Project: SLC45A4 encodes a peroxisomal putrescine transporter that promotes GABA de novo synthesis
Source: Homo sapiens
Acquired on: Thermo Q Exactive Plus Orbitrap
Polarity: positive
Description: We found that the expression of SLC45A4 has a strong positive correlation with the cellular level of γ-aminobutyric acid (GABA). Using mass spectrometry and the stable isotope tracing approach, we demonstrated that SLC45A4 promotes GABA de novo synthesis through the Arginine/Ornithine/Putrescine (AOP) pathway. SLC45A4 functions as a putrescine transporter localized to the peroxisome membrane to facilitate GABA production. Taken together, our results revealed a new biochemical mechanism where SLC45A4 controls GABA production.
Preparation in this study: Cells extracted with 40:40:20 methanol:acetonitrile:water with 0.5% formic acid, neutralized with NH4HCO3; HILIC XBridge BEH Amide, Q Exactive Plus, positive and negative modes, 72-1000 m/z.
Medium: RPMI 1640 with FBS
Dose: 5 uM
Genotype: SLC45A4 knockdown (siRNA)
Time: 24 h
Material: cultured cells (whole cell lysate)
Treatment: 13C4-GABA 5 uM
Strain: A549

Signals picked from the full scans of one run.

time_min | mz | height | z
6.58 | 602.484 | 1.7e5 | -
6.59 | 884.520 | 2.9e5 | -
6.59 | 674.955 | 2.2e5 | -
6.59 | 725.487 | 2.0e5 | -
6.59 | 993.007 | 2.0e5 | -
6.59 | 934.965 | 1.7e5 | -
6.59 | 941.975 | 1.6e5 | -
6.59 | 190.002 | 1.5e5 | -
6.59 | 135.003 | 1.4e5 | -
6.59 | 193.130 | 1.3e5 | -
6.59 | 758.005 | 1.3e5 | -
6.59 | 532.462 | 1.2e5 | -
6.59 | 694.985 | 1.1e5 | -
6.59 | 256.987 | 1.9e5 | -
6.59 | 281.951 | 1.1e5 | -
6.59 | 159.112 | 8.0e4 | -
6.60 | 458.969 | 2.1e5 | -
6.60 | 830.949 | 2.1e5 | -
6.60 | 244.954 | 1.5e5 | -
6.60 | 353.975 | 1.4e5 | -
6.60 | 635.003 | 1.1e5 | -
6.60 | 523.979 | 2.7e5 | -
6.60 | 795.009 | 2.5e5 | -
6.60 | 859.970 | 2.3e5 | -
6.60 | 852.962 | 2.2e5 | -
6.60 | 837.001 | 2.1e5 | -
6.60 | 848.490 | 1.7e5 | -
6.60 | 797.958 | 1.5e5 | -
6.60 | 554.998 | 1.3e5 | -
6.60 | 830.003 | 1.1e5 | -
6.60 | 76.479 | 7.8e4 | -
6.61 | 855.999 | 2.8e5 | -
6.61 | 818.969 | 2.2e5 | -
6.61 | 123.003 | 2.1e5 | -
6.61 | 498.970 | 2.0e5 | -
6.61 | 478.979 | 1.5e5 | -
6.61 | 543.980 | 1.3e5 | -
6.61 | 625.984 | 1.3e5 | -
6.61 | 778.469 | 1.2e5 | -
6.61 | 212.164 | 1.2e5 | -
6.61 | 990.483 | 2.5e5 | -
6.61 | 888.990 | 2.1e5 | -
6.61 | 283.014 | 2.0e5 | -
6.61 | 897.001 | 1.9e5 | -
6.61 | 173.983 | 1.9e5 | -
6.61 | 745.611 | 1.8e5 | -
6.61 | 672.505 | 1.4e5 | -
6.61 | 323.002 | 1.3e5 | -
6.61 | 584.941 | 1.3e5 | -
6.61 | 982.974 | 1.3e5 | -
6.61 | 569.968 | 1.2e5 | -
6.62 | 920.462 | 2.7e5 | -
6.62 | 518.014 | 2.2e5 | -
6.62 | 766.488 | 2.0e5 | -
6.62 | 657.017 | 2.0e5 | -
6.62 | 803.019 | 1.9e5 | -
6.62 | 925.520 | 1.6e5 | -
6.62 | 929.993 | 1.5e5 | -
6.62 | 308.990 | 1.4e5 | -
6.62 | 75.057 | 1.2e5 | -
6.62 | 163.132 | 9.7e4 | -
6.62 | 576.017 | 7.7e4 | -
6.63 | 727.435 | 2.7e5 | -
6.63 | 961.463 | 2.6e5 | -
6.63 | 687.983 | 2.4e5 | -
6.63 | 807.490 | 2.4e5 | -
6.63 | 809.437 | 2.3e5 | -
6.63 | 271.980 | 2.0e5 | -
6.63 | 509.992 | 1.4e5 | -
6.63 | 739.020 | 1.2e5 | -
6.63 | 158.012 | 8.6e4 | -
6.63 | 736.966 | 2.7e5 | -
6.63 | 502.971 | 2.5e5 | -
6.63 | 639.015 | 2.3e5 | -
6.63 | 610.494 | 1.7e5 | -
6.63 | 966.521 | 1.6e5 | -
6.63 | 885.022 | 1.2e5 | -
6.64 | 228.991 | 2.3e5 | -
6.64 | 836.010 | 2.2e5 | -
6.64 | 269.139 | 2.1e5 | -
6.64 | 715.955 | 1.8e5 | -
6.64 | 920.961 | 1.7e5 | -
6.64 | 444.983 | 1.1e5 | -
6.64 | 733.497 | 1.0e5 | -
6.64 | 590.001 | 2.7e5 | -
6.64 | 227.125 | 2.3e5 | -
6.64 | 556.992 | 2.0e5 | -
6.64 | 740.964 | 1.9e5 | -
6.64 | 666.944 | 1.7e5 | -
6.64 | 546.984 | 1.3e5 | -
6.65 | 728.985 | 1.5e5 | -
6.65 | 104.969 | 8.7e4 | -
6.65 | 754.998 | 2.5e5 | -
6.65 | 879.961 | 1.7e5 | -
6.65 | 599.993 | 1.6e5 | -
6.65 | 502.995 | 1.2e5 | -
6.65 | 951.961 | 1.1e5 | -
6.65 | 781.967 | 1.0e5 | -
6.66 | 943.921 | 2.5e5 | -
6.66 | 498.954 | 2.4e5 | -
6.66 | 748.946 | 1.9e5 | -
6.66 | 268.854 | 1.3e5 | -
6.66 | 122.081 | 1.1e5 | -
6.67 | 850.439 | 2.1e5 | -
6.67 | 973.443 | 1.7e5 | -
6.67 | 891.941 | 1.5e5 | -
6.67 | 984.921 | 1.4e5 | -
6.67 | 367.978 | 7.5e4 | -
6.67 | 832.897 | 2.4e5 | -
6.67 | 535.959 | 1.9e5 | -
6.67 | 778.958 | 1.5e5 | -
6.67 | 469.448 | 1.3e5 | -
6.67 | 338.989 | 8.4e4 | -
6.68 | 820.917 | 2.7e5 | 2
6.68 | 768.437 | 2.5e5 | -
6.68 | 870.936 | 1.9e5 | -
6.68 | 952.938 | 1.8e5 | -
6.68 | 242.962 | 1.6e5 | -
6.68 | 932.442 | 1.6e5 | -
6.68 | 860.961 | 1.2e5 | -
6.68 | 902.920 | 2.1e5 | -
6.68 | 541.950 | 1.8e5 | -
6.68 | 563.430 | 1.6e5 | -
6.68 | 565.482 | 1.2e5 | -
6.68 | 261.131 | 1.1e5 | -
6.68 | 265.111 | 9.7e4 | -
6.69 | 779.916 | 2.6e5 | -
6.69 | 686.922 | 2.5e5 | -
6.69 | 756.953 | 1.4e5 | -
6.69 | 944.421 | 1.3e5 | -
6.69 | 543.940 | 9.2e4 | -
6.69 | 569.968 | 2.1e5 | -
6.69 | 810.915 | 1.7e5 | -
6.69 | 821.906 | 1.5e5 | -
6.69 | 727.926 | 1.4e5 | -
6.69 | 547.940 | 1.2e5 | -
6.69 | 331.208 | 1.2e5 | -
6.69 | 742.965 | 1.1e5 | -
6.69 | 873.897 | 1.0e5 | -
6.69 | 608.935 | 1.0e5 | -
6.69 | 353.975 | 8.6e4 | -
6.69 | 393.351 | 8.2e4 | -
6.70 | 104.958 | 2.8e5 | -
6.70 | 492.907 | 2.4e5 | -
6.70 | 331.003 | 2.3e5 | -
6.70 | 617.962 | 1.8e5 | -
6.70 | 413.007 | 1.4e5 | -
6.70 | 377.945 | 1.1e5 | -
6.70 | 366.139 | 1.1e5 | -
6.70 | 576.017 | 1.1e5 | -
6.70 | 604.431 | 1.8e5 | -
6.70 | 189.969 | 1.2e5 | -
6.70 | 599.992 | 1.0e5 | -
6.71 | 728.913 | 2.6e5 | -
6.71 | 510.936 | 2.2e5 | -
6.71 | 187.074 | 1.7e5 | -
6.71 | 271.972 | 1.6e5 | -
6.71 | 269.136 | 1.5e5 | -
6.71 | 588.942 | 1.3e5 | -
6.71 | 629.942 | 1.2e5 | -
6.71 | 520.967 | 9.9e4 | -
6.71 | 494.958 | 8.6e4 | -
6.71 | 751.396 | 7.4e4 | -
6.71 | 656.912 | 2.5e5 | 2
6.71 | 580.957 | 2.4e5 | -
6.71 | 551.937 | 2.3e5 | -
6.71 | 105.027 | 2.3e5 | -
6.71 | 696.956 | 2.1e5 | -
6.71 | 646.910 | 2.1e5 | -
6.71 | 698.415 | 1.5e5 | -
6.72 | 914.900 | 1.5e5 | -
6.72 | 105.999 | 1.2e5 | -
6.72 | 698.902 | 1.1e5 | -
6.72 | 788.933 | 2.2e5 | -
6.72 | 623.953 | 2.1e5 | -
6.72 | 592.937 | 1.7e5 | -
6.72 | 668.892 | 1.7e5 | -
6.72 | 586.889 | 1.7e5 | -
6.72 | 493.896 | 1.1e5 | -
6.72 | 862.421 | 1.0e5 | -
6.72 | 641.923 | 9.0e4 | -
6.72 | 502.939 | 7.2e4 | -
6.73 | 533.908 | 2.8e5 | -
6.73 | 615.910 | 2.7e5 | -
6.73 | 750.894 | 2.6e5 | -
6.73 | 574.909 | 2.1e5 | -
6.73 | 604.920 | 1.8e5 | -
6.73 | 709.893 | 1.1e5 | -
6.73 | 511.926 | 9.2e4 | -
6.73 | 790.912 | 8.2e4 | -
6.73 | 190.002 | 8.1e4 | -
6.73 | 482.905 | 2.1e5 | -
6.73 | 739.904 | 2.1e5 | -
6.73 | 486.289 | 1.8e5 | -
6.73 | 308.933 | 1.6e5 | -
6.73 | 500.305 | 1.4e5 | -
6.73 | 509.993 | 1.4e5 | -
6.73 | 313.234 | 1.3e5 | -
6.73 | 506.938 | 1.3e5 | -
6.73 | 657.901 | 1.2e5 | -
